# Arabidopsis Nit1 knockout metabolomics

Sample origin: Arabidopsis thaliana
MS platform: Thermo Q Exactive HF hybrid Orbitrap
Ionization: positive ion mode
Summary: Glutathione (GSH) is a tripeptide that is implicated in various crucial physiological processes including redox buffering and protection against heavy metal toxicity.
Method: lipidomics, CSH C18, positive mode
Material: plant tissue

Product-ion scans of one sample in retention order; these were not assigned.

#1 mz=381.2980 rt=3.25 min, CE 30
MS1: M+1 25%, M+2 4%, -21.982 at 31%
#m/z	интенсивность
381.2979	100
95.3197	1

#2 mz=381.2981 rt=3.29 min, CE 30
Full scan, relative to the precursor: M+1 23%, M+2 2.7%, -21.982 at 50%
#m/z	интенсивность
381.2980	100
214.3584	3

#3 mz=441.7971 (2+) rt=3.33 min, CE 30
#m/z	интенсивность
347.2585	4
329.2480	3
185.0776	3
184.0737	100
179.1068	2
137.0600	10
124.9999	4
95.0858	3
86.0965	9
81.0701	4

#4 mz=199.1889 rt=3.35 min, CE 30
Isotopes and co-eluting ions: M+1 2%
#m/z	интенсивность
199.1890	100
100.0758	1
74.0965	2

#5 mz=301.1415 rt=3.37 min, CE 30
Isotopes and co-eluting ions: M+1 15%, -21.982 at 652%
#m/z	интенсивность
301.1424	100
217.9904	1

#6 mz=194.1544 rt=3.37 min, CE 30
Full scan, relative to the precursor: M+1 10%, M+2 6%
#m/z	интенсивность
194.1542	100
135.0442	3
129.0731	1
104.0708	3
98.0604	1

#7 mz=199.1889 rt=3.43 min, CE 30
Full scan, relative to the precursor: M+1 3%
#m/z	интенсивность
199.1890	100
100.0755	1
74.0964	2

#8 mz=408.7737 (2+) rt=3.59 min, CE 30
#m/z	интенсивность
739.4850	6
451.3762	8
437.3630	6
423.3464	5
367.2842	9
348.2661	7
338.7654	30
338.2635	100
329.2498	13
322.2662	17
321.7649	56
307.2458	8
297.2061	5
294.7217	6
294.2197	14
282.2798	10
239.2369	8
219.1484	8
193.1226	5
179.1071	24
177.1281	9
137.0600	74
109.1014	6
95.0856	15
85.1012	6
83.0856	5
81.0700	11
71.0855	12

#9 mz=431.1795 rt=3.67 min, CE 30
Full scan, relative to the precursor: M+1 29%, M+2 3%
#m/z	интенсивность
431.1789	100
416.1558	2
415.1469	1
184.0735	2

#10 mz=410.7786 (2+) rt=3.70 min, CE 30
#m/z	интенсивность
638.4849	2
637.4828	9
410.7783	8
359.2583	7
305.2484	3
303.2324	8
185.0773	2
184.0736	100
179.1429	4
175.1484	2
124.9999	5
121.1015	3
95.0856	3
93.0701	3
86.0965	11
81.0699	3

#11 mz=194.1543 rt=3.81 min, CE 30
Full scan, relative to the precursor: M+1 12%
#m/z	интенсивность
194.1543	100
135.0443	3
129.0734	2
104.0708	4
98.0603	1

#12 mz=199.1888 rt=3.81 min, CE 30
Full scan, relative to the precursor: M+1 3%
#m/z	интенсивность
199.1890	100
100.0757	1
74.0965	1

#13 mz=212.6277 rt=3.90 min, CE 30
#m/z	интенсивность
171.1171	92
157.1013	100
153.7750	68
140.9998	93

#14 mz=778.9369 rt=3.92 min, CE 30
#m/z	интенсивность
184.0736	100
125.0000	5
86.0965	9

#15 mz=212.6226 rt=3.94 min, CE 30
#m/z	интенсивность
141.0004	100
105.2836	45
95.0494	47
91.4872	43
70.6590	44

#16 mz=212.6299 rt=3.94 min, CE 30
#m/z	интенсивность
141.0005	100
105.0461	98
88.7721	66
84.1548	64

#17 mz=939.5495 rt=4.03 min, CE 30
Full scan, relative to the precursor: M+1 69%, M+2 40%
#m/z	интенсивность
939.5485	4
661.2512	100
647.2350	7
629.2249	96
601.2319	3
597.1987	19
587.2143	3
569.2036	7
557.2019	4
556.1960	14
553.2093	3
529.2094	4
528.2029	5
524.1690	12
515.1942	2
514.1851	4
497.1818	10
496.1745	3

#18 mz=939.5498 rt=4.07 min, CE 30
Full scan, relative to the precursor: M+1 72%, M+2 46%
#m/z	интенсивность
939.5486	3
661.2510	20
629.2249	71
597.1995	4
587.2139	4
574.2057	2
569.2034	8
556.1960	100
524.1679	5
497.1821	14

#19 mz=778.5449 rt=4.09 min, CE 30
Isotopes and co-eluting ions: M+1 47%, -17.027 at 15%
#m/z	интенсивность
778.5392	5
335.2583	6
321.2426	5
184.0736	100
125.0001	5
95.0857	3
86.0966	9
81.0700	3

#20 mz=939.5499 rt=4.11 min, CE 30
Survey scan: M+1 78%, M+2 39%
#m/z	интенсивность
939.5507	3
661.2507	7
629.2252	58
587.2147	3
574.2073	2
569.2038	6
556.1962	100
524.1680	2
497.1824	12

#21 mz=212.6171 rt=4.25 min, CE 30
#m/z	интенсивность
180.2032	82
179.0317	100
96.1043	90
82.0574	86

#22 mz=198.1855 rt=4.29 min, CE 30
#m/z	интенсивность
198.1856	100

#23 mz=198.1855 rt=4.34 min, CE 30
#m/z	интенсивность
198.2293	1
198.1857	100

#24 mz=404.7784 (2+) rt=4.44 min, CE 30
#m/z	интенсивность
667.5334	3
406.3034	2
350.2800	3
349.2744	34
334.7704	23
334.2687	100
331.2635	19
306.2788	5
303.2687	3
293.2113	3
261.2217	19
247.2061	7
203.1537	7
179.1431	14
166.1356	4
147.1169	3
135.1168	3
133.1012	3
123.1171	4
121.1017	4
119.0858	3
109.1014	5
107.0855	4
95.0857	13
93.0699	5
83.0858	3
81.0700	15
79.0543	2

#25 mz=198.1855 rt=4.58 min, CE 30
#m/z	интенсивность
198.1856	100
97.1012	1
83.0855	1

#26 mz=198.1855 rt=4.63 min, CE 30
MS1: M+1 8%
#m/z	интенсивность
198.1856	100
97.1012	1
83.0858	1

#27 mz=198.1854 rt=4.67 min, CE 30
#m/z	интенсивность
198.1857	100
83.0857	1

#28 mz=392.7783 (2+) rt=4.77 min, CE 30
#m/z	интенсивность
643.5295	3
405.3000	18
387.2906	2
350.2774	3
349.2743	25
331.2632	15
322.7704	25
322.2687	100
282.2794	4
261.2216	16
247.2059	5
239.2372	3
203.1543	5
179.1431	10
167.0340	3
166.1354	5
150.0269	9
149.0235	17
142.0263	2
123.1168	2
109.1016	4
97.1014	2
95.0857	7
85.1014	6
83.0857	4
81.0700	5
71.0857	10

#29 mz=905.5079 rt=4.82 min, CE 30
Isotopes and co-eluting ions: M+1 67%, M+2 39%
#m/z	интенсивность
629.2249	25
628.2170	12
601.2302	3
597.1984	14
596.1912	3
569.2038	100
541.2092	13
496.1739	4
495.1661	6
469.1873	3
468.1809	2
467.1717	2
441.1927	3

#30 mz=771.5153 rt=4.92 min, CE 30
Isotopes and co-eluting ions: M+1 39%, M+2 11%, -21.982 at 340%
#m/z	интенсивность
771.5123	28
599.5016	6
577.5193	11
574.4918	5
338.2769	3
337.2740	4
312.2621	4
311.2584	5
195.0032	100
185.0771	11
184.0736	83
176.9923	3
125.0000	4
109.1015	3
95.0857	5
86.0966	7
83.0857	3
81.0700	3
